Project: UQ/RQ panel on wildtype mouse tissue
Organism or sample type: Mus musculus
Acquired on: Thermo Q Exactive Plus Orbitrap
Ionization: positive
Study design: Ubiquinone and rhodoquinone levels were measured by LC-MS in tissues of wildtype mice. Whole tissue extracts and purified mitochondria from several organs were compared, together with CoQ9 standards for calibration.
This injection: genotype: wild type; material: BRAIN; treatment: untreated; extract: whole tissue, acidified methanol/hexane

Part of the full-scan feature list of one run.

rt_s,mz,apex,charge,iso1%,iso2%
585,764.295,2.3e5,-,-,-
585,856.449,1.9e5,2,82,-
585,828.987,1.9e5,2,132,-
585,786.607,1.8e5,-,-,-
585,705.561,1.7e5,-,-,-
585,866.457,1.6e5,-,-,-
585,855.457,1.3e5,-,-,-
585,855.973,1.3e5,-,-,-
585,861.953,1.1e5,2,111,-
585,843.969,1.1e5,-,-,-
585,838.949,1.1e5,-,-,-
585,791.996,1.1e5,-,-,-
585,827.002,9.9e4,-,-,-
585,883.432,2.4e5,1,78,103
585,650.521,2.0e5,-,-,-
585,890.460,1.4e5,-,-,-
585,874.476,1.3e5,-,-,-
585,794.586,1.7e5,-,-,-
585,762.623,1.1e5,-,-,-
586,806.571,6.7e6,1,53,17
586,732.613,2.4e5,-,-,-
586,789.643,1.4e5,-,-,-
586,834.610,1.9e5,-,-,-
586,774.527,1.5e5,-,-,-
586,817.570,1.3e5,-,-,-
586,828.555,1.5e5,-,-,-
586,775.514,1.3e5,-,-,-
586,860.425,1.5e5,-,-,-
586,793.557,3.5e5,-,-,-
586,784.583,1.4e5,-,-,-
587,789.624,1.0e5,-,-,-
587,884.541,1.2e5,-,-,-
587,880.516,3.3e5,-,-,-
587,791.967,9.9e4,-,-,-
587,817.568,1.1e5,-,-,-
588,651.533,4.1e5,1,42,-
588,860.435,1.3e5,-,-,-
588,884.536,1.2e5,-,-,-
588,838.557,5.1e5,-,-,-
588,764.746,1.2e5,-,-,-
589,880.502,2.7e5,-,-,-
589,890.638,2.9e5,-,-,-
589,881.501,1.7e5,-,-,-
590,854.415,5.9e5,-,-,-
590,856.411,3.3e5,-,-,-
590,884.537,1.1e5,-,-,-
590,855.419,3.2e5,-,-,-
590,882.443,1.0e5,-,-,-
590,891.641,1.6e5,-,-,-
590,931.441,1.5e5,-,-,-
591,944.551,1.1e5,-,-,-
591,881.502,1.6e5,-,-,-
591,885.546,9.9e4,-,-,-
591,890.463,1.8e5,-,-,-
591,830.405,1.0e5,-,-,-
591,933.429,1.1e5,-,-,-
591,913.450,1.1e5,-,-,-
591,991.391,1.0e5,-,-,-
592,810.681,1.1e5,1,72,-
592,818.431,1.4e5,-,-,-
592,840.427,1.1e5,-,-,-
592,839.410,1.1e5,-,-,-
593,804.608,9.9e4,-,-,-
593,838.424,1.7e5,-,-,-
594,840.402,9.9e4,-,-,-
594,859.532,1.7e5,1,47,17
595,600.508,1.7e5,-,-,-
595,764.631,1.5e5,1,45,-
598,740.524,4.0e6,-,-,-
598,732.597,1.7e5,-,-,-
598,854.409,1.1e5,-,-,-
599,784.594,1.4e5,-,-,-
599,741.527,1.8e6,-,-,-
601,964.527,2.5e5,1,49,-
601,854.575,2.2e5,1,50,-
601,828.553,1.1e6,1,52,-
601,768.547,8.8e5,-,-,-
601,762.501,6.6e5,1,46,-
601,785.477,1.0e5,-,-,-
601,881.517,2.9e5,-,-,-
601,808.468,2.0e5,-,-,-
601,809.483,1.2e5,-,-,-
602,786.496,1.1e6,1,49,-
602,804.565,3.7e5,1,49,-
602,802.584,1.6e5,-,-,-
602,860.506,1.6e5,-,-,-
602,896.546,1.5e5,1,51,-
602,788.509,7.5e5,1,44,-
602,792.493,5.9e5,1,48,-
602,859.541,2.9e5,-,-,-
602,810.483,2.3e5,1,48,-
602,830.564,2.3e5,-,-,-
602,834.486,2.0e5,1,60,-
602,818.554,1.3e5,-,-,-
602,907.520,1.3e5,1,63,-
602,903.479,1.0e5,-,-,-
602,858.526,3.7e5,-,-,-
602,784.486,1.6e5,-,-,-
602,855.578,1.1e5,-,-,-
602,770.508,1.9e6,1,49,-
